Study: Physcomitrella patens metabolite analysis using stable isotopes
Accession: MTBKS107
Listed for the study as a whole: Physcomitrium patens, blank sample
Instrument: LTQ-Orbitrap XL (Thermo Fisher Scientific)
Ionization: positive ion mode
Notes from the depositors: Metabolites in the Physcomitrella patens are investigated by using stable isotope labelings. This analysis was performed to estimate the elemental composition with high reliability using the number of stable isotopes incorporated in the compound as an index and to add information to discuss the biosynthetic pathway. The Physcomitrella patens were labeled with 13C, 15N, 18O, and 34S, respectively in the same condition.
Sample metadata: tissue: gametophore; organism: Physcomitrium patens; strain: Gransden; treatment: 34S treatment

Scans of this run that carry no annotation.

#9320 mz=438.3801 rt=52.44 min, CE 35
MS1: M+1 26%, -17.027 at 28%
M/Z: 239.168 240.058 419.277 420.341 421.014 421.989
INTENSITY: 34 2 2 9 100 7

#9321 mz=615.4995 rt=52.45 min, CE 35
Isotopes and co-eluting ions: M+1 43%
M/Z: 337.371 503.322 505.424 517.492 523.392 531.467 541.483 559.401 579.439 597.440
INTENSITY: 7 8 9 6 26 7 14 6 6 100

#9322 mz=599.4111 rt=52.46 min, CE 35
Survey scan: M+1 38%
M/Z: 221.196 371.240 377.178 391.315 415.233 506.889 507.519 563.491 580.737 581.411
INTENSITY: 34 38 11 25 11 16 92 33 22 100

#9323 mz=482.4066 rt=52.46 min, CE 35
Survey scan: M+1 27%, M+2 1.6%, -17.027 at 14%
M/Z: 177.077 283.182 464.978
INTENSITY: 2 85 100

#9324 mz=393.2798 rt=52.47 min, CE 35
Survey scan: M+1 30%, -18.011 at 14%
M/Z: 145.172 157.076 169.210 175.127 235.251 253.250 283.227 301.211 357.356 375.281
INTENSITY: 22 30 26 20 22 40 21 28 20 100

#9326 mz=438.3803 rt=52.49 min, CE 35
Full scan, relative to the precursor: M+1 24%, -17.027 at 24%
M/Z: 239.175 240.225 420.380 421.037 422.067
INTENSITY: 29 2 7 100 11

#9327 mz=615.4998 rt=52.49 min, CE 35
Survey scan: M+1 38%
M/Z: 335.302 491.336 503.494 505.441 517.445 523.378 531.509 541.528 559.341 597.506
INTENSITY: 5 5 6 10 6 29 7 13 6 100

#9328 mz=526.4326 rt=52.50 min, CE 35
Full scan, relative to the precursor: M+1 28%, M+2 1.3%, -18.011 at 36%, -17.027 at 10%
M/Z: 177.106 221.184 239.282 327.193 507.680 508.463 509.088
INTENSITY: 1 1 1 100 1 5 57

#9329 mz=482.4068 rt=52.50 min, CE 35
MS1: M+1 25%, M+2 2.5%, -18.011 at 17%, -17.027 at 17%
M/Z: 177.220 283.157 464.390 465.054
INTENSITY: 1 90 11 100

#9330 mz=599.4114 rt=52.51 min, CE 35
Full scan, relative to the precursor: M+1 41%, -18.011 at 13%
M/Z: 221.260 365.322 371.311 377.325 391.417 431.374 507.321 541.456 563.316 581.319
INTENSITY: 41 11 13 12 19 17 93 13 20 100

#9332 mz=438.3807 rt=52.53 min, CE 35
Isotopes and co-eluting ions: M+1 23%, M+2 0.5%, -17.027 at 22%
M/Z: 239.124 419.220 420.950 422.103
INTENSITY: 31 1 100 5

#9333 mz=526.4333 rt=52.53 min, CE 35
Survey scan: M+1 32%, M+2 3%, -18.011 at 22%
M/Z: 177.111 221.102 327.165 508.305 509.120
INTENSITY: 1 2 100 6 57

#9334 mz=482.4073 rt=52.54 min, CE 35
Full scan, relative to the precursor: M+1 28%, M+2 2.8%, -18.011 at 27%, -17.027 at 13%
M/Z: 283.120 464.987
INTENSITY: 79 100

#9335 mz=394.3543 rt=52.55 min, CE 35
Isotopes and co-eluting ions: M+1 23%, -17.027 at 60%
M/Z: 195.169 376.370 377.014
INTENSITY: 4 14 100

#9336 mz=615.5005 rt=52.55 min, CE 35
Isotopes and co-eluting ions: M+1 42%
M/Z: 335.302 489.484 503.423 505.423 523.391 531.471 541.415 559.433 579.529 597.420
INTENSITY: 7 6 6 12 26 7 13 6 6 100

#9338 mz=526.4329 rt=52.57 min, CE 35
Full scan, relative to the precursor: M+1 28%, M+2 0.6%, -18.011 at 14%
M/Z: 177.044 221.080 239.243 309.154 327.158 328.187 507.381 508.429 509.085 510.159
INTENSITY: 2 2 1 1 100 13 1 8 56 13

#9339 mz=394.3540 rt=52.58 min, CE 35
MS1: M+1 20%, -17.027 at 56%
M/Z: 195.119 376.336 376.988
INTENSITY: 4 11 100

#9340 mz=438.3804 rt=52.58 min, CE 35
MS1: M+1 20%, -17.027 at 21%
M/Z: 239.238 421.014
INTENSITY: 31 100

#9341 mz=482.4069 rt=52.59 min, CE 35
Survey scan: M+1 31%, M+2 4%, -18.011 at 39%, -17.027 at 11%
M/Z: 177.075 283.122 464.980
INTENSITY: 1 73 100

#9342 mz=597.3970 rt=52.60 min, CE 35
M/Z: 221.189 291.312 377.331 391.367 419.031 431.413 507.362 541.279 563.385 581.413
INTENSITY: 31 14 11 26 11 11 83 12 22 100

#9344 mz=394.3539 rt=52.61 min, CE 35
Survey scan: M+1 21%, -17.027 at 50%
M/Z: 195.097 375.454 376.983
INTENSITY: 3 3 100

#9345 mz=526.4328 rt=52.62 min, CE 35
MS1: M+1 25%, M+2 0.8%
M/Z: 177.159 221.105 239.254 327.190 508.528 509.167
INTENSITY: 2 1 1 100 9 56

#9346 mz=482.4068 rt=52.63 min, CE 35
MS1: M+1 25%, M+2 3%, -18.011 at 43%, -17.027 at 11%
M/Z: 283.167 464.996
INTENSITY: 67 100

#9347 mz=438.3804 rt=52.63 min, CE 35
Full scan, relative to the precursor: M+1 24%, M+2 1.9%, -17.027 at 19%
M/Z: 239.269 420.976
INTENSITY: 30 100

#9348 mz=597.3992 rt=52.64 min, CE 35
M/Z: 221.137 275.292 291.189 391.321 506.767 507.471 563.254 566.544 580.800 581.552
INTENSITY: 36 10 15 16 13 86 30 9 19 100

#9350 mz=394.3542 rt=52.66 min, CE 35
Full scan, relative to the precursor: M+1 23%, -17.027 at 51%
M/Z: 195.169 375.278 376.975
INTENSITY: 4 2 100

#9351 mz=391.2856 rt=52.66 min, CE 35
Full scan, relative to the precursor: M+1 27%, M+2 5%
M/Z: 149.011 167.057 279.025 331.027 373.209
INTENSITY: 100 21 34 1 2

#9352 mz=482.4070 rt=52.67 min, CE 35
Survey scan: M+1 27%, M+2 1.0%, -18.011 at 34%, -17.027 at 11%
M/Z: 177.067 283.188 464.495 465.099
INTENSITY: 1 72 12 100

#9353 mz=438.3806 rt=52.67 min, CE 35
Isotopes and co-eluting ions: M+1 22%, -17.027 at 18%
M/Z: 239.161 421.017
INTENSITY: 26 100

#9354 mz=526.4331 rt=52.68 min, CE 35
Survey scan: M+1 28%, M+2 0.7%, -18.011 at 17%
M/Z: 177.157 221.099 314.962 327.134 508.994
INTENSITY: 1 1 1 100 70

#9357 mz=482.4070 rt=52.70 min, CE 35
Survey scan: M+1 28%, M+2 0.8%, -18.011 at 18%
M/Z: 283.146 465.016
INTENSITY: 63 100

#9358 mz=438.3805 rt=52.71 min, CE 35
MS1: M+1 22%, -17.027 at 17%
M/Z: 239.219 421.014
INTENSITY: 24 100

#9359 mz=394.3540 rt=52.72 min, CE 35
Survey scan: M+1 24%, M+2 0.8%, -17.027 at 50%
M/Z: 195.186 376.258 376.992
INTENSITY: 4 10 100

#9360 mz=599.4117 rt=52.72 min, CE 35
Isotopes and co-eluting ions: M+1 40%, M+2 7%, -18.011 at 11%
M/Z: 221.137 313.315 377.346 391.317 431.312 506.671 507.375 543.547 563.364 581.358
INTENSITY: 40 10 10 23 11 9 100 9 22 91

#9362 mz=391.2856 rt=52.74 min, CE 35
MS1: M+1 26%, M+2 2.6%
M/Z: 149.041 150.082 166.955 259.790 278.903
INTENSITY: 100 1 24 5 40

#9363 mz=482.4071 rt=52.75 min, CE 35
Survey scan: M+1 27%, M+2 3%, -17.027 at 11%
M/Z: 283.210 464.424 465.050
INTENSITY: 68 10 100

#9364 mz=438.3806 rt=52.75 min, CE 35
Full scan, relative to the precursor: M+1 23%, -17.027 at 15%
M/Z: 239.167 420.468 421.089
INTENSITY: 32 17 100

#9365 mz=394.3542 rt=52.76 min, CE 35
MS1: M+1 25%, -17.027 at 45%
M/Z: 195.124 376.909
INTENSITY: 3 100

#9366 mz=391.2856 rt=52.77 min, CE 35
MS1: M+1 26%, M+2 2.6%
M/Z: 149.033 150.089 166.956 168.072 258.807 260.166 261.286 278.969 280.031 374.432
INTENSITY: 100 46 20 10 1 11 16 25 32 4

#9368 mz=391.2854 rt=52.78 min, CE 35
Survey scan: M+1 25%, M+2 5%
M/Z: 149.012 166.978 258.919 259.988 279.028
INTENSITY: 100 24 2 6 36

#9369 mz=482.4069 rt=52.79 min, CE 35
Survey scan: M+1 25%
M/Z: 177.091 283.251 465.026
INTENSITY: 1 59 100

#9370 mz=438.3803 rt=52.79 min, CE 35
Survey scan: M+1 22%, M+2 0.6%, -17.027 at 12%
M/Z: 239.236 421.002
INTENSITY: 23 100

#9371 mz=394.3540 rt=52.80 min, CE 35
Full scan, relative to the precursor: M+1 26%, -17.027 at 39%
M/Z: 195.133 281.283 376.428 377.041
INTENSITY: 4 1 19 100

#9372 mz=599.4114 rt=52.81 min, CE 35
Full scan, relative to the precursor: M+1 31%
M/Z: 221.172 391.248 431.306 441.392 493.361 506.798 507.406 543.456 563.406 581.359
INTENSITY: 39 18 17 12 9 9 100 11 25 93

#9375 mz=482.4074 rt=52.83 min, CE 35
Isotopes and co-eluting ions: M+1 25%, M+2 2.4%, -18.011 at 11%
M/Z: 176.997 283.163 464.415 465.088
INTENSITY: 1 62 10 100

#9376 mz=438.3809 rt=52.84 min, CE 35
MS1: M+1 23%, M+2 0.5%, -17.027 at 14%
M/Z: 239.217 421.009
INTENSITY: 20 100

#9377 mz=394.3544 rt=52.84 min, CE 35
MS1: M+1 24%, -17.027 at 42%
M/Z: 195.113 375.666 376.977
INTENSITY: 4 2 100

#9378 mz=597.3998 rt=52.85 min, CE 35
M/Z: 221.146 365.383 377.304 391.294 431.297 507.341 541.495 563.453 580.643 581.440
INTENSITY: 44 9 9 23 16 100 10 20 13 88

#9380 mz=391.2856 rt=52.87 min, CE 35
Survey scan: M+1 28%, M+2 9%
M/Z: 149.050 166.934 258.981 278.895
INTENSITY: 100 22 2 38

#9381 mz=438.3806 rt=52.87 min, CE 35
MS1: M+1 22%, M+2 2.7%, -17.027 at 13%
M/Z: 239.223 420.416 421.065
INTENSITY: 22 10 100

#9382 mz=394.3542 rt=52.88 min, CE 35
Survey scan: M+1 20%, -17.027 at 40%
M/Z: 195.182 376.940
INTENSITY: 3 100

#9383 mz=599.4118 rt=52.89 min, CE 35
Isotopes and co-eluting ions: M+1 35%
M/Z: 233.183 299.352 365.359 377.247 391.340 419.418 431.452 507.338 563.368 581.456
INTENSITY: 12 9 11 13 18 9 18 100 17 96

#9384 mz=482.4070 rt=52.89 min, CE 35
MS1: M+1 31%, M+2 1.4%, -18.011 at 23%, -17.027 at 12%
M/Z: 177.069 283.159 464.528 465.158
INTENSITY: 1 67 23 100

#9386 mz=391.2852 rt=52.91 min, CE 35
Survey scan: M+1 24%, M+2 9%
M/Z: 149.005 167.081 259.308 278.924 372.947
INTENSITY: 100 21 2 39 2

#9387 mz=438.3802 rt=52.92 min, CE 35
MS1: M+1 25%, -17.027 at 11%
M/Z: 239.219 420.993
INTENSITY: 22 100

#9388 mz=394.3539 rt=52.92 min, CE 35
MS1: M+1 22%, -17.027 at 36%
M/Z: 195.047 376.939
INTENSITY: 3 100

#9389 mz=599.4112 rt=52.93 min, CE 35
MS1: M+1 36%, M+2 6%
M/Z: 221.181 299.230 311.202 391.452 431.307 441.515 507.359 563.411 580.679 581.442
INTENSITY: 43 12 12 24 16 12 100 23 14 91

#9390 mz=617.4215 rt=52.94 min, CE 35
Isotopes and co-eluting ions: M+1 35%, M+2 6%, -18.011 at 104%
M/Z: 221.088 277.215 335.368 391.303 511.255 524.631 525.372 581.469 598.539 599.412
INTENSITY: 14 5 5 6 5 14 100 12 35 73

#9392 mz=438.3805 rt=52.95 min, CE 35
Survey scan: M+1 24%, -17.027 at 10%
M/Z: 239.138 419.369 421.067 422.170
INTENSITY: 16 1 100 5

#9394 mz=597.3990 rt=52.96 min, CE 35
M/Z: 221.154 233.237 287.156 299.266 391.289 431.291 507.348 563.367 580.826 581.467
INTENSITY: 41 11 11 12 23 18 85 20 14 100

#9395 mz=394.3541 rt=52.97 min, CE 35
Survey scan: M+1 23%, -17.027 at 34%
M/Z: 195.146 376.368 377.056
INTENSITY: 3 13 100

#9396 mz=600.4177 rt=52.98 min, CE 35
M/Z: 209.252 221.079 222.228 365.223 432.402 507.406 508.327 564.372 581.385 582.400
INTENSITY: 11 29 14 12 10 33 49 17 25 100

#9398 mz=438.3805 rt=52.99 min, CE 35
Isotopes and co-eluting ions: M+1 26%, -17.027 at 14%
M/Z: 239.104 419.425 421.014 422.089
INTENSITY: 17 1 100 5

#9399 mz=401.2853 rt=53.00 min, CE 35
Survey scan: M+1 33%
M/Z: 145.163 173.102 187.171 197.199 209.123 221.159 265.280 278.208 343.395 383.337
INTENSITY: 37 23 100 18 19 21 25 21 23 24

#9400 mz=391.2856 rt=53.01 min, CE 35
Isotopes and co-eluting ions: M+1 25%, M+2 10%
M/Z: 149.013 167.066 260.061 260.738 278.275 279.053 331.273 332.288 372.815
INTENSITY: 100 23 5 13 4 37 2 1 1

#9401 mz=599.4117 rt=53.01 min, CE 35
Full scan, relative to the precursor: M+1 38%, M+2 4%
M/Z: 209.155 221.104 299.218 377.324 391.279 431.355 441.387 507.294 563.449 581.367
INTENSITY: 8 29 9 11 18 8 10 100 16 84

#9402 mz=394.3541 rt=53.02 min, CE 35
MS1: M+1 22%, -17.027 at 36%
M/Z: 195.114 376.418 377.050
INTENSITY: 3 11 100

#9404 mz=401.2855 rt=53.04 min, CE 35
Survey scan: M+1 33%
M/Z: 145.037 173.154 187.185 209.118 215.156 221.102 265.179 277.191 278.165 343.292
INTENSITY: 39 29 100 23 18 22 25 16 27 21

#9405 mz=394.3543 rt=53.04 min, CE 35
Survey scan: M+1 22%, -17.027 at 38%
M/Z: 195.202 376.389 377.044
INTENSITY: 3 12 100

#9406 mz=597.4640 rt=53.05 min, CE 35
M/Z: 221.199 299.254 365.344 377.221 391.273 419.387 507.380 563.513 580.839 581.459
INTENSITY: 39 9 9 10 17 10 100 14 15 93

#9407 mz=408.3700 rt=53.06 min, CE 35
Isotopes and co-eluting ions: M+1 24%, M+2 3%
M/Z: 133.111 177.132 195.115 377.113 390.451
INTENSITY: 2 2 100 99 2

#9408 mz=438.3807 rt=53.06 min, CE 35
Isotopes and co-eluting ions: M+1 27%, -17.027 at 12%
M/Z: 239.221 421.076
INTENSITY: 17 100

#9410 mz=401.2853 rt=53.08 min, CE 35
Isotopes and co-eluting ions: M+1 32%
M/Z: 145.120 173.169 187.161 197.207 209.139 221.203 265.211 278.228 343.280 383.310
INTENSITY: 39 27 100 25 20 19 24 25 23 21

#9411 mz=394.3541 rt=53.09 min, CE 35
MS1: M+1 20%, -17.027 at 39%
M/Z: 195.049 377.004
INTENSITY: 3 100

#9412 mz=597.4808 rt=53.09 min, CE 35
M/Z: 209.180 221.095 299.130 377.339 391.370 431.440 507.330 563.391 580.788 581.398
INTENSITY: 9 28 8 9 13 8 100 17 10 75

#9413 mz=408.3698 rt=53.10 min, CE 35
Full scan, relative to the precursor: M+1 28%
M/Z: 133.146 177.082 195.101 376.453 377.056 390.314
INTENSITY: 3 2 94 8 100 2

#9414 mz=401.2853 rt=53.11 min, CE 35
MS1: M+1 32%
M/Z: 145.167 209.182 216.254 266.280 278.215 279.183 343.350 344.337 383.325 384.336
INTENSITY: 100 51 44 83 47 63 64 93 69 59

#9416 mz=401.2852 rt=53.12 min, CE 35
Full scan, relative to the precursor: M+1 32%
M/Z: 145.071 173.153 187.194 197.108 215.125 221.114 265.229 278.185 343.318 383.266
INTENSITY: 44 28 100 21 18 23 23 24 21 18

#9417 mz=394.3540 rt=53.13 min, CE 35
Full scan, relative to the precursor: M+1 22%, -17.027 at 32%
M/Z: 195.139 376.596 377.205
INTENSITY: 3 17 100

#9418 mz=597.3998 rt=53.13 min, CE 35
M/Z: 221.150 299.272 377.272 391.398 419.135 489.376 507.325 563.411 580.731 581.394
INTENSITY: 28 8 8 12 8 8 100 17 17 77

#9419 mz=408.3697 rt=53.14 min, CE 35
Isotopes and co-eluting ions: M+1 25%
M/Z: 133.136 177.203 195.055 376.992 390.446
INTENSITY: 2 2 86 100 2

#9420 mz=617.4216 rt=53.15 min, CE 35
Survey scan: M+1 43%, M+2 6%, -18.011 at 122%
M/Z: 221.122 225.076 391.300 431.347 524.724 525.474 542.445 581.514 598.408 599.379
INTENSITY: 15 7 5 6 21 100 6 13 37 75

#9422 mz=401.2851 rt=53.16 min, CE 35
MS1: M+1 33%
M/Z: 145.115 187.179 197.160 209.170 215.201 221.183 265.186 278.228 343.269 383.231
INTENSITY: 37 100 27 22 20 24 28 30 21 21

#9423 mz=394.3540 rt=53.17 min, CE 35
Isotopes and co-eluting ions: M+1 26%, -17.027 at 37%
M/Z: 195.158 376.968
INTENSITY: 2 100

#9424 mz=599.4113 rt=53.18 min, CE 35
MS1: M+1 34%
M/Z: 209.180 221.176 377.380 391.270 419.206 441.367 493.396 507.390 563.362 581.319
INTENSITY: 7 33 8 13 7 7 8 100 16 90

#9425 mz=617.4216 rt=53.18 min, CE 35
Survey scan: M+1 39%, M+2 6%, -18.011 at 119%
M/Z: 221.138 225.218 233.237 364.320 524.656 525.393 542.461 581.530 598.482 599.404
INTENSITY: 15 6 6 6 21 100 5 13 41 67

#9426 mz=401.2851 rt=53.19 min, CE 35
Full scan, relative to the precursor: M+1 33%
M/Z: 173.160 187.076 188.162 221.225 222.156 266.261 278.221 279.249 344.342 384.335
INTENSITY: 28 100 97 23 23 23 32 33 37 37

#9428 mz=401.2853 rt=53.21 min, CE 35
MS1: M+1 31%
M/Z: 145.092 173.127 187.162 197.106 209.173 221.174 265.212 278.178 343.254 383.275
INTENSITY: 34 22 100 24 20 20 24 23 25 24

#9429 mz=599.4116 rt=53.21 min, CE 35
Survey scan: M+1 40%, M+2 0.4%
M/Z: 221.218 233.114 299.164 377.346 391.451 441.364 507.313 563.478 580.827 581.458
INTENSITY: 36 8 10 11 11 11 100 18 20 85

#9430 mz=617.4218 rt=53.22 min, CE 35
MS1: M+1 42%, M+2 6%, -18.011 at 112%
M/Z: 221.258 225.188 391.368 507.491 524.913 525.525 542.522 581.463 598.621 599.442
INTENSITY: 17 10 6 8 48 100 8 16 43 71

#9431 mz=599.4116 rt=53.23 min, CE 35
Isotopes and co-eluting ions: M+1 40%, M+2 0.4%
M/Z: 202.859 221.117 222.170 490.228 507.343 508.340 520.402 564.447 581.674 582.390
INTENSITY: 12 40 20 13 34 89 18 19 29 100

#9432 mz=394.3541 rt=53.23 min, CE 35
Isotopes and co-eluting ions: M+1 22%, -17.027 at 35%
M/Z: 195.160 377.027
INTENSITY: 3 100

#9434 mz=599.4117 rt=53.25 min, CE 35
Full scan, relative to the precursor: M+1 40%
M/Z: 221.201 385.066 391.283 507.394 508.363 541.433 563.431 580.618 581.418 582.382
INTENSITY: 41 12 12 100 18 11 18 17 81 27

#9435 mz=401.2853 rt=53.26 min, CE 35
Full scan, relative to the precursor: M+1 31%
M/Z: 145.181 173.181 187.121 209.240 221.269 265.287 277.261 278.224 343.293 383.336
INTENSITY: 37 27 100 24 25 31 22 23 23 41

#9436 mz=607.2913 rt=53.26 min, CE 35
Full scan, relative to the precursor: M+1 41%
M/Z: 473.252 515.284 519.237 547.354 548.335 575.253 576.331 579.310 580.419
INTENSITY: 1 1 2 100 27 5 2 11 3

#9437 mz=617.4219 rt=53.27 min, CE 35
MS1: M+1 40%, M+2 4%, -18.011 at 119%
M/Z: 221.140 225.108 507.515 511.283 524.587 525.418 542.723 581.480 598.602 599.410
INTENSITY: 20 6 5 5 17 100 6 11 49 62

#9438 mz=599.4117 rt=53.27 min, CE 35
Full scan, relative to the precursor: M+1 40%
M/Z: 221.220 299.309 313.328 365.431 507.597 508.398 563.778 564.547 581.773 582.413
INTENSITY: 36 12 13 14 31 79 14 18 34 100

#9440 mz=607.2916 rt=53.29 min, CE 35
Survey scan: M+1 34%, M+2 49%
M/Z: 461.415 473.310 519.248 547.284 548.384 549.358 575.351 577.299 579.260 580.293
INTENSITY: 2 2 2 100 40 29 6 2 11 3

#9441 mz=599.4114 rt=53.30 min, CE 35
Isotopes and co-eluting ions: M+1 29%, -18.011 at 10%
M/Z: 209.082 221.096 299.333 391.342 441.375 507.363 525.402 563.496 580.780 581.488
INTENSITY: 8 38 9 12 12 100 9 22 9 83

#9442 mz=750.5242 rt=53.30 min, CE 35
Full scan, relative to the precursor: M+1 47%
M/Z: 587.281 588.366 607.280 663.345 664.788 665.573 669.322 701.373 732.121 732.818
INTENSITY: 9 7 17 100 9 6 6 6 7 7
